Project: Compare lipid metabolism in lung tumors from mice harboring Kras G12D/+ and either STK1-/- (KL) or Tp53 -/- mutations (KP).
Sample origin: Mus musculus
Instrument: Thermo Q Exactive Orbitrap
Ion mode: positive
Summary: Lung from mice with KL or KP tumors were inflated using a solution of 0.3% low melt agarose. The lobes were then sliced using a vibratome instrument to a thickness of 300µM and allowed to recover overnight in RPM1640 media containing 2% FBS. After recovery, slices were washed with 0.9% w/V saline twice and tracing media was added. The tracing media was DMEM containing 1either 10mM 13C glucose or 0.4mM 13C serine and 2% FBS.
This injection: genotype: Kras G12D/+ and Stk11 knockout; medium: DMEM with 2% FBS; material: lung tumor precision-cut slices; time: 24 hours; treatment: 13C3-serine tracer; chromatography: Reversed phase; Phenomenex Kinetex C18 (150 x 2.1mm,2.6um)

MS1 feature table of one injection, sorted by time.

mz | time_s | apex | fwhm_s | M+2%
369.351 | 64 | 8.6e5 | 2 | -
349.018 | 88 | 8.1e5 | 7 | 43
348.070 | 90 | 1.6e6 | 8 | 17
345.087 | 90 | 7.0e5 | 9 | -
350.228 | 93 | 1.1e6 | 14 | -
261.087 | 93 | 6.7e5 | 13 | -
344.984 | 93 | 8.0e5 | 10 | -
453.967 | 95 | 6.0e5 | 11 | -
268.104 | 95 | 1.0e6 | 9 | -
396.009 | 95 | 6.6e5 | 10 | -
455.964 | 97 | 5.9e5 | 10 | -
256.821 | 97 | 4.5e6 | 10 | -
254.824 | 97 | 2.9e6 | 10 | -
432.693 | 97 | 2.8e6 | 9 | -
314.779 | 97 | 1.8e6 | 9 | -
550.607 | 97 | 1.1e6 | 8 | -
285.903 | 97 | 6.7e5 | 14 | -
430.696 | 98 | 2.8e6 | 8 | -
372.737 | 98 | 2.4e6 | 10 | -
488.655 | 98 | 1.8e6 | 8 | -
316.776 | 98 | 1.2e6 | 9 | -
428.699 | 98 | 1.1e6 | 9 | -
312.782 | 98 | 1.1e6 | 9 | -
546.613 | 98 | 1.0e6 | 8 | -
376.732 | 98 | 9.6e5 | 9 | -
608.566 | 98 | 8.5e5 | 8 | -
486.658 | 98 | 6.5e5 | 9 | -
374.734 | 98 | 2.1e6 | 9 | -
490.652 | 98 | 2.1e6 | 8 | -
548.610 | 98 | 1.4e6 | 8 | -
434.690 | 98 | 1.4e6 | 9 | -
370.740 | 98 | 1.3e6 | 10 | -
492.649 | 98 | 1.2e6 | 8 | -
606.569 | 98 | 1.1e6 | 8 | -
604.572 | 98 | 7.4e5 | 8 | -
271.964 | 98 | 6.4e5 | 19 | -
258.817 | 99 | 2.2e6 | 12 | -
446.670 | 99 | 1.1e6 | 10 | -
506.626 | 99 | 1.0e6 | 10 | -
394.785 | 99 | 8.4e5 | 12 | -
270.797 | 99 | 8.2e5 | 16 | -
390.708 | 99 | 7.8e5 | 14 | -
564.584 | 99 | 7.2e5 | 11 | -
508.623 | 99 | 6.7e5 | 11 | -
624.540 | 99 | 6.0e5 | 9 | -
310.875 | 100 | 7.5e5 | 12 | -
308.878 | 100 | 6.0e5 | 13 | -
418.829 | 100 | 1.6e6 | 14 | -
448.667 | 100 | 1.1e6 | 11 | -
396.782 | 100 | 1.1e6 | 14 | -
362.868 | 100 | 1.0e6 | 18 | -
388.711 | 100 | 9.5e5 | 14 | -
454.740 | 100 | 7.3e5 | 12 | -
622.543 | 100 | 7.2e5 | 9 | -
476.788 | 100 | 6.0e5 | 12 | -
272.794 | 101 | 1.1e6 | 17 | -
504.629 | 101 | 8.1e5 | 12 | -
536.744 | 101 | 6.5e5 | 11 | -
422.823 | 101 | 9.1e5 | 16 | -
398.779 | 101 | 7.0e5 | 13 | -
618.746 | 101 | 6.6e5 | 13 | -
480.782 | 101 | 6.3e5 | 11 | -
384.915 | 102 | 2.9e6 | 19 | -
302.912 | 102 | 1.2e6 | 19 | -
360.871 | 102 | 1.1e6 | 16 | -
560.788 | 102 | 1.0e6 | 14 | -
642.791 | 102 | 8.9e5 | 14 | -
558.791 | 102 | 6.2e5 | 12 | -
562.785 | 102 | 6.1e5 | 13 | -
442.874 | 102 | 2.9e6 | 16 | -
386.912 | 102 | 1.9e6 | 20 | -
420.826 | 102 | 1.9e6 | 16 | -
478.785 | 102 | 9.5e5 | 15 | -
438.970 | 102 | 9.3e5 | 23 | -
664.838 | 102 | 8.6e5 | 15 | -
602.976 | 102 | 8.0e5 | 24 | -
724.794 | 102 | 7.9e5 | 14 | -
338.823 | 102 | 7.0e5 | 13 | -
504.826 | 102 | 6.7e5 | 13 | -
444.871 | 103 | 2.9e6 | 16 | 29
632.921 | 103 | 1.4e6 | 19 | -
254.983 | 103 | 1.4e6 | 36 | -
278.868 | 103 | 1.3e6 | 15 | -
584.832 | 103 | 1.3e6 | 13 | -
466.918 | 103 | 4.7e6 | 20 | 66
524.877 | 103 | 1.9e6 | 17 | 93
606.880 | 103 | 1.6e6 | 17 | 93
502.829 | 103 | 1.5e6 | 16 | -
280.865 | 103 | 1.2e6 | 17 | -
582.835 | 103 | 1.1e6 | 14 | -
352.004 | 103 | 9.7e5 | 33 | -
418.988 | 103 | 9.3e5 | 29 | -
365.105 | 104 | 3.8e6 | 32 | -
548.921 | 104 | 3.1e6 | 19 | 60
598.014 | 104 | 1.4e6 | 27 | -
520.973 | 104 | 1.2e6 | 19 | -
328.954 | 104 | 8.1e5 | 18 | -
572.966 | 104 | 5.5e6 | 23 | -
326.957 | 104 | 2.2e6 | 24 | -
338.050 | 104 | 2.0e6 | 30 | -
712.927 | 104 | 1.7e6 | 17 | -
500.832 | 104 | 1.2e6 | 14 | -
666.835 | 104 | 1.2e6 | 15 | -
304.909 | 104 | 8.8e5 | 18 | -
600.806 | 104 | 8.3e5 | 15 | -
436.800 | 104 | 8.2e5 | 16 | -
748.838 | 104 | 7.8e5 | 14 | -
381.012 | 104 | 7.8e5 | 26 | -
340.047 | 104 | 7.4e5 | 27 | -
434.803 | 104 | 7.0e5 | 14 | -
746.841 | 104 | 6.9e5 | 13 | -
598.809 | 104 | 6.7e5 | 13 | -
274.964 | 105 | 2.3e6 | 21 | -
656.965 | 105 | 1.0e6 | 20 | -
276.961 | 105 | 8.8e5 | 15 | -
624.851 | 105 | 7.6e5 | 16 | -
576.762 | 105 | 6.6e5 | 14 | -
644.788 | 105 | 6.3e5 | 10 | -
654.969 | 105 | 3.5e6 | 21 | -
262.925 | 105 | 3.3e6 | 20 | -
545.018 | 105 | 1.8e6 | 26 | -
500.992 | 105 | 9.2e5 | 28 | -
496.929 | 105 | 7.0e5 | 19 | -
706.854 | 105 | 6.5e5 | 13 | -
682.809 | 105 | 6.3e5 | 15 | -
704.857 | 105 | 6.1e5 | 15 | -
630.924 | 106 | 2.5e6 | 18 | -
574.963 | 106 | 1.7e6 | 22 | -
690.880 | 106 | 1.2e6 | 15 | -
458.848 | 106 | 1.1e6 | 16 | -
728.901 | 106 | 7.0e5 | 16 | -
316.027 | 106 | 6.0e5 | 17 | -
460.845 | 106 | 1.3e6 | 17 | -
400.889 | 106 | 1.2e6 | 19 | -
688.883 | 107 | 1.2e6 | 15 | -
342.931 | 107 | 8.6e5 | 23 | -
622.854 | 107 | 8.1e5 | 15 | -
518.804 | 107 | 6.9e5 | 15 | -
328.035 | 107 | 6.1e5 | 20 | -
297.069 | 108 | 5.8e6 | 23 | -
537.195 | 108 | 4.6e6 | 22 | -
736.972 | 108 | 1.9e6 | 23 | 37
391.121 | 108 | 1.6e6 | 19 | -
419.153 | 108 | 1.6e6 | 19 | -
408.079 | 108 | 1.5e6 | 19 | -
290.938 | 108 | 1.1e6 | 19 | -
427.088 | 108 | 9.4e5 | 15 | -
540.851 | 108 | 8.9e5 | 17 | -
271.002 | 108 | 8.8e5 | 32 | -
573.969 | 108 | 7.2e5 | 24 | -
556.111 | 108 | 6.0e5 | 16 | -
714.924 | 108 | 1.1e6 | 16 | -
402.886 | 108 | 9.8e5 | 17 | -
646.898 | 108 | 9.6e5 | 17 | -
542.848 | 108 | 8.9e5 | 17 | -
694.987 | 108 | 8.5e5 | 21 | -
648.895 | 108 | 7.2e5 | 16 | -
298.064 | 109 | 4.8e6 | 23 | -
463.015 | 109 | 1.8e6 | 28 | -
627.021 | 109 | 1.1e6 | 25 | -
392.105 | 109 | 5.7e6 | 18 | -
564.895 | 109 | 1.2e6 | 18 | -
679.013 | 110 | 3.5e6 | 26 | -
424.934 | 110 | 2.7e6 | 21 | -
482.892 | 110 | 1.8e6 | 19 | -
363.098 | 110 | 1.6e6 | 18 | -
484.889 | 110 | 1.4e6 | 19 | -
670.943 | 110 | 1.1e6 | 19 | -
608.104 | 110 | 5.9e5 | 12 | -
302.074 | 110 | 3.6e6 | 20 | -
506.937 | 110 | 2.7e6 | 21 | -
516.011 | 110 | 2.4e6 | 29 | -
444.098 | 110 | 1.9e6 | 18 | -
276.902 | 110 | 1.8e6 | 19 | -
474.108 | 110 | 1.3e6 | 16 | -
566.892 | 110 | 7.9e5 | 19 | -
278.899 | 110 | 7.1e5 | 18 | -
326.056 | 111 | 2.1e6 | 25 | -
508.934 | 111 | 1.1e6 | 20 | -
298.070 | 111 | 6.8e5 | 23 | -
378.069 | 111 | 3.5e6 | 19 | 9
314.983 | 111 | 2.4e6 | 22 | 8
448.143 | 111 | 1.8e6 | 18 | -
340.072 | 111 | 1.7e6 | 25 | -
381.079 | 111 | 1.4e6 | 24 | -
433.168 | 111 | 1.1e6 | 20 | -
426.931 | 111 | 9.9e5 | 21 | -
298.025 | 111 | 9.7e5 | 20 | -
355.046 | 111 | 9.0e5 | 17 | -
333.992 | 111 | 7.5e5 | 24 | -
342.030 | 111 | 7.0e5 | 18 | -
590.937 | 111 | 6.7e5 | 17 | -
526.101 | 112 | 1.5e6 | 16 | -
384.077 | 112 | 1.1e6 | 20 | -
538.198 | 112 | 8.8e5 | 21 | -
329.019 | 112 | 7.2e5 | 22 | -
377.106 | 112 | 7.0e5 | 15 | -
284.009 | 112 | 6.5e5 | 21 | -
542.075 | 112 | 5.9e5 | 14 | -
270.001 | 112 | 5.0e6 | 35 | -
588.940 | 112 | 1.8e6 | 19 | -
286.970 | 112 | 1.2e6 | 29 | -
460.072 | 112 | 5.9e5 | 14 | -
612.984 | 113 | 2.1e6 | 23 | -
372.210 | 113 | 6.4e5 | 17 | -
449.981 | 113 | 6.3e5 | 25 | -
448.978 | 115 | 6.1e6 | 26 | -
546.955 | 115 | 6.5e5 | 21 | -
530.981 | 115 | 4.1e6 | 26 | -
300.946 | 115 | 1.6e6 | 28 | -
613.005 | 116 | 9.6e5 | 25 | -
366.975 | 116 | 4.1e6 | 29 | -
531.002 | 117 | 1.6e6 | 30 | -
292.960 | 118 | 2.0e6 | 26 | -
464.952 | 118 | 8.2e5 | 25 | -
299.089 | 119 | 9.0e5 | 35 | -
553.169 | 119 | 6.9e5 | 22 | -
382.949 | 119 | 7.3e5 | 22 | -
308.933 | 120 | 6.2e5 | 25 | -
538.969 | 121 | 8.9e5 | 26 | -
311.089 | 122 | 1.3e6 | 34 | -
284.993 | 122 | 1.4e6 | 31 | -
456.965 | 122 | 9.0e5 | 27 | -
308.991 | 122 | 8.1e5 | 30 | -
390.994 | 123 | 1.1e6 | 29 | -
448.999 | 123 | 1.1e6 | 27 | -
295.115 | 124 | 7.7e5 | 35 | -
374.962 | 124 | 6.2e5 | 28 | -
313.105 | 126 | 7.5e5 | 69 | -
357.131 | 130 | 9.4e5 | 31 | -
267.120 | 132 | 6.1e5 | 43 | -
295.094 | 134 | 6.4e5 | 28 | -
279.120 | 135 | 6.0e5 | 34 | -
371.146 | 146 | 6.4e5 | 36 | -
344.984 | 164 | 1.0e6 | 87 | -
262.982 | 184 | 7.5e5 | 125 | -
334.186 | 226 | 9.3e5 | 55 | -
266.173 | 239 | 1.1e6 | 21 | -
336.202 | 256 | 1.1e6 | 17 | -
629.373 | 260 | 6.0e5 | 6 | -
287.244 | 261 | 2.6e6 | 120 | -
335.222 | 261 | 1.3e6 | 8 | -
353.232 | 261 | 1.1e6 | 8 | -
375.214 | 262 | 2.1e6 | 8 | -
317.211 | 262 | 1.4e6 | 8 | -
299.201 | 263 | 6.0e5 | 7 | -
318.191 | 264 | 1.3e6 | 13 | -
732.554 | 266 | 7.1e5 | 29 | -
749.502 | 267 | 7.2e5 | 5 | -
497.302 | 268 | 6.3e5 | 4 | -
268.188 | 273 | 8.7e5 | 9 | -
734.570 | 275 | 1.2e6 | 37 | -
433.278 | 276 | 7.8e5 | 5 | -
504.334 | 279 | 9.0e5 | 5 | -
399.199 | 280 | 6.8e5 | 13 | -
378.212 | 285 | 2.8e6 | 6 | -
282.204 | 289 | 7.5e6 | 7 | 1
362.217 | 289 | 2.5e6 | 13 | -
298.178 | 289 | 8.4e5 | 7 | -
341.232 | 292 | 7.0e5 | 7 | -
452.249 | 293 | 1.5e6 | 12 | -
341.157 | 295 | 6.6e5 | 8 | -
250.178 | 297 | 7.9e5 | 9 | -
516.209 | 297 | 2.8e6 | 8 | 8
343.188 | 298 | 2.8e6 | 6 | -
336.202 | 298 | 6.3e5 | 9 | -
279.193 | 299 | 7.0e5 | 7 | -
449.149 | 300 | 1.2e6 | 5 | -
466.176 | 300 | 1.0e6 | 5 | -
367.246 | 302 | 7.3e5 | 5 | -
387.180 | 303 | 2.2e6 | 5 | -
383.168 | 304 | 1.4e6 | 6 | -
676.402 | 304 | 1.3e6 | 5 | 8
627.354 | 305 | 8.1e5 | 5 | -
616.463 | 305 | 6.4e5 | 14 | -
300.290 | 307 | 9.3e5 | 12 | -
337.191 | 309 | 6.4e5 | 5 | -
263.201 | 313 | 4.2e6 | 6 | 2
303.193 | 313 | 2.0e6 | 6 | -
327.008 | 314 | 1.9e6 | 20 | 94
313.237 | 314 | 1.7e6 | 7 | -
674.505 | 314 | 6.4e5 | 9 | -
331.002 | 314 | 6.0e5 | 20 | -
727.406 | 316 | 7.9e5 | 5 | -
623.304 | 317 | 1.7e6 | 5 | 6
489.136 | 317 | 5.9e5 | 5 | -
302.305 | 318 | 1.2e6 | 6 | -
644.458 | 319 | 6.6e5 | 10 | 10
732.548 | 323 | 6.0e5 | 7 | -
271.227 | 324 | 8.5e5 | 21 | -
285.242 | 326 | 8.2e5 | 23 | -
433.331 | 328 | 2.1e6 | 5 | 4
702.500 | 329 | 7.0e5 | 7 | -
431.316 | 332 | 1.1e6 | 5 | -
301.216 | 332 | 9.6e5 | 6 | -
341.209 | 332 | 6.2e5 | 5 | -
325.201 | 333 | 6.5e5 | 5 | -
734.526 | 335 | 8.7e5 | 6 | 8
344.280 | 335 | 2.9e6 | 4 | 2
319.224 | 336 | 5.2e6 | 4 | -
538.809 | 336 | 1.2e6 | 5 | -
690.499 | 336 | 1.2e6 | 6 | 9
446.241 | 336 | 1.1e6 | 4 | -
326.199 | 336 | 1.1e6 | 5 | 6
409.175 | 336 | 1.0e6 | 4 | -
331.155 | 336 | 5.9e5 | 5 | -
381.251 | 337 | 1.7e6 | 3 | 6
402.343 | 337 | 1.5e6 | 3 | -
646.473 | 338 | 1.4e6 | 5 | 8
685.583 | 339 | 1.8e6 | 5 | 9
289.180 | 339 | 9.9e5 | 11 | -
291.232 | 339 | 5.9e5 | 5 | -
311.126 | 340 | 2.0e6 | 7 | -
357.311 | 340 | 6.1e5 | 9 | -
602.447 | 340 | 1.8e6 | 5 | 5
332.279 | 340 | 1.4e6 | 7 | -
270.315 | 341 | 2.6e6 | 7 | -
594.160 | 341 | 2.0e6 | 5 | 7
271.274 | 343 | 2.4e6 | 9 | -
558.421 | 343 | 1.9e6 | 6 | 6
553.108 | 343 | 9.1e5 | 5 | 25
309.206 | 343 | 8.3e5 | 5 | -
253.216 | 344 | 2.7e6 | 8 | -
288.253 | 344 | 1.5e6 | 8 | -
293.209 | 344 | 3.8e6 | 6 | 4
294.206 | 344 | 9.0e5 | 5 | -
371.326 | 344 | 7.0e5 | 8 | -
327.232 | 345 | 2.4e6 | 6 | 3
388.305 | 345 | 1.1e6 | 6 | -
514.395 | 345 | 2.2e6 | 6 | 4
440.277 | 345 | 1.2e6 | 5 | -
367.224 | 346 | 8.9e5 | 6 | -
597.057 | 347 | 9.3e5 | 5 | 109
285.221 | 347 | 7.4e5 | 6 | -
343.225 | 348 | 3.6e6 | 5 | 2
470.369 | 348 | 1.9e6 | 6 | 5
327.078 | 349 | 1.4e6 | 5 | -
306.298 | 350 | 6.6e5 | 6 | -
426.342 | 350 | 1.7e6 | 6 | 6
279.195 | 350 | 1.0e6 | 10 | -
572.437 | 350 | 7.5e5 | 7 | -
288.288 | 350 | 5.9e5 | 5 | -
253.214 | 351 | 2.2e6 | 5 | -
355.152 | 351 | 2.0e6 | 5 | -
328.215 | 351 | 1.8e6 | 5 | 8
323.267 | 351 | 1.8e6 | 7 | -
638.861 | 351 | 1.1e6 | 5 | -
647.375 | 351 | 7.6e5 | 6 | -
518.296 | 353 | 3.8e6 | 6 | -
748.541 | 353 | 1.2e6 | 6 | -
528.410 | 353 | 7.8e5 | 9 | -
291.195 | 354 | 6.3e6 | 5 | 1
370.295 | 354 | 1.4e6 | 6 | -
644.494 | 354 | 1.0e6 | 5 | 8
724.451 | 354 | 7.3e5 | 5 | -
430.888 | 354 | 2.2e6 | 5 | 76
331.188 | 354 | 1.6e6 | 4 | -
382.316 | 354 | 1.3e6 | 6 | -
305.247 | 354 | 1.2e6 | 7 | -
428.891 | 354 | 1.1e6 | 5 | -
434.882 | 354 | 7.0e5 | 5 | 25
600.468 | 355 | 2.0e6 | 5 | 7
680.424 | 355 | 1.0e6 | 5 | -
304.299 | 355 | 7.4e6 | 8 | 2
297.240 | 355 | 2.3e6 | 5 | -
355.284 | 355 | 1.6e6 | 9 | -
484.384 | 355 | 8.7e5 | 8 | -
329.247 | 355 | 7.9e5 | 6 | -
355.215 | 356 | 7.2e6 | 5 | 4
292.284 | 356 | 4.7e6 | 5 | -
556.442 | 356 | 3.8e6 | 5 | 5
377.196 | 356 | 3.5e6 | 5 | 4
704.515 | 356 | 2.5e6 | 5 | 8
399.178 | 356 | 1.5e6 | 5 | -
636.398 | 356 | 1.4e6 | 5 | -
512.415 | 356 | 6.3e6 | 5 | 5
372.241 | 356 | 2.2e6 | 5 | 5
592.372 | 356 | 2.1e6 | 5 | -
517.371 | 356 | 6.9e5 | 5 | -
548.346 | 357 | 3.1e6 | 5 | 5
421.223 | 357 | 6.4e6 | 5 | 4
465.249 | 357 | 3.3e6 | 5 | 4
429.318 | 357 | 2.4e6 | 5 | 3
399.241 | 357 | 1.6e6 | 5 | -
473.344 | 357 | 1.3e6 | 5 | -
321.263 | 357 | 9.9e5 | 7 | -
338.290 | 357 | 6.9e5 | 6 | -
363.310 | 358 | 6.4e6 | 5 | 3
660.489 | 358 | 3.3e6 | 5 | 7
443.205 | 358 | 1.5e6 | 5 | -
407.336 | 358 | 1.4e6 | 5 | -
385.292 | 358 | 1.3e6 | 5 | -
341.266 | 358 | 1.2e6 | 5 | -
443.267 | 358 | 8.2e5 | 5 | -
480.271 | 358 | 7.7e5 | 6 | -
487.231 | 358 | 6.8e5 | 5 | -
459.179 | 358 | 5.9e5 | 5 | -
440.358 | 358 | 9.2e5 | 7 | -
524.297 | 358 | 7.9e5 | 5 | -
321.240 | 359 | 7.7e5 | 24 | -
